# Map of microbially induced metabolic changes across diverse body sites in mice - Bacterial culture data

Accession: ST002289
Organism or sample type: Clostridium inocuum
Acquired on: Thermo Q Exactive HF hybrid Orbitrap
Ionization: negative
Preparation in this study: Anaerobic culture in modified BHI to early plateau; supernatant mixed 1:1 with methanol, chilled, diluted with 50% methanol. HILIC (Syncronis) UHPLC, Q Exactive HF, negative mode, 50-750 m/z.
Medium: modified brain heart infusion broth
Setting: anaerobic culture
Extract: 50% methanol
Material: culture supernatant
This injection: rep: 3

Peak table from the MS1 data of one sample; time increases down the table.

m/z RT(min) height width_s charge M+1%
133.014 1.64 3.5e4 15 - -
468.131 1.64 3.4e4 4 1 30
155.034 1.64 3.2e4 6 - -
240.084 1.64 3.0e4 8 - -
168.066 1.64 2.7e4 8 - -
128.928 1.64 2.6e4 24 - -
170.990 1.64 2.2e4 4 - -
269.916 1.64 2.0e4 4 - -
229.936 1.64 2.0e4 19 - -
157.872 1.64 1.9e4 12 - -
83.930 1.64 1.7e4 21 - -
232.934 1.64 1.5e4 21 - -
127.001 1.64 1.5e4 3 - -
185.064 1.64 1.4e4 15 - -
100.912 1.64 1.4e4 10 - -
203.111 1.64 1.3e4 8 - -
320.043 1.64 1.3e4 3 - -
102.937 1.65 8.0e4 16 - -
136.862 1.65 6.3e4 19 - -
100.926 1.65 2.9e4 4 - -
177.022 1.65 1.4e4 7 - -
208.074 1.65 1.3e4 5 - -
100.914 1.66 7.6e4 9 - -
210.076 1.66 2.2e4 8 - -
100.943 1.66 1.5e4 5 - -
149.045 1.66 1.4e4 10 - -
88.988 1.66 1.2e4 13 - -
225.915 1.67 3.4e4 4 - -
57.975 1.67 2.9e4 9 - -
216.087 1.67 1.7e4 14 - -
142.050 1.67 1.7e4 14 - -
130.033 1.67 1.6e4 8 - -
322.059 1.67 1.6e4 4 - -
272.022 1.67 1.6e4 8 - -
227.913 1.67 1.4e4 3 - -
191.954 1.67 1.1e4 5 - -
470.147 1.68 9.9e4 6 1 28
100.914 1.68 9.3e4 6 - -
100.952 1.68 9.3e4 4 - -
187.941 1.68 8.7e4 21 - -
345.111 1.68 8.4e4 4 1 15
129.016 1.68 6.5e4 5 1 15
146.927 1.68 5.0e4 5 - -
224.802 1.68 4.4e4 31 - -
232.931 1.68 4.0e4 21 - -
144.891 1.68 2.9e4 20 - -
243.097 1.68 2.8e4 8 - -
433.101 1.68 2.6e4 4 - -
331.095 1.68 2.4e4 5 - -
213.033 1.68 1.2e4 6 - -
357.111 1.68 1.1e4 4 - -
165.041 1.68 1.1e4 14 - -
99.008 1.69 7.6e4 2 - -
94.029 1.69 7.2e4 5 - -
196.004 1.69 5.4e4 5 - -
169.043 1.69 3.0e4 6 - -
129.014 1.69 2.8e4 5 - -
144.955 1.69 2.7e4 8 - -
109.933 1.69 2.4e4 28 - -
367.002 1.69 2.0e4 4 - -
173.006 1.69 1.7e4 4 - -
347.016 1.69 1.6e4 4 - -
358.939 1.69 1.4e4 6 - -
86.991 1.69 1.3e4 4 - -
153.041 1.69 1.2e4 13 - -
318.963 1.69 1.1e4 4 - -
257.023 1.70 7.2e4 6 - -
334.844 1.70 2.2e4 8 - -
279.023 1.70 2.1e4 5 - -
323.012 1.70 1.9e4 4 - -
116.996 1.71 4.9e4 3 - -
196.061 1.71 1.9e4 8 - -
272.931 1.71 1.9e4 6 - -
233.929 1.71 1.1e4 21 - -
117.042 1.72 7.9e4 3 - -
98.024 1.72 3.3e4 10 - -
344.123 1.72 3.2e4 24 1 23
220.097 1.72 2.6e4 10 - -
332.847 1.72 2.4e4 8 - -
226.801 1.72 1.9e4 20 - -
215.066 1.72 1.6e4 13 - -
117.009 1.72 1.5e4 3 - -
269.937 1.72 1.1e4 5 - -
116.995 1.73 1.0e5 2 - -
148.952 1.73 9.2e4 18 - -
117.042 1.73 4.9e4 4 - -
100.926 1.73 2.5e4 6 - -
374.970 1.73 1.1e4 5 - -
100.952 1.74 8.2e4 11 - -
268.025 1.74 4.4e4 6 1 10
117.026 1.74 2.2e4 6 - -
117.009 1.74 1.9e4 3 - -
312.014 1.74 1.6e4 6 - -
100.940 1.74 1.5e4 18 - -
102.937 1.76 7.0e4 7 - -
257.946 1.76 1.4e4 12 - -
100.914 1.77 7.2e4 3 - -
380.865 1.77 1.5e4 7 - -
155.939 1.78 2.7e4 31 - -
137.891 1.79 1.1e4 47 - -
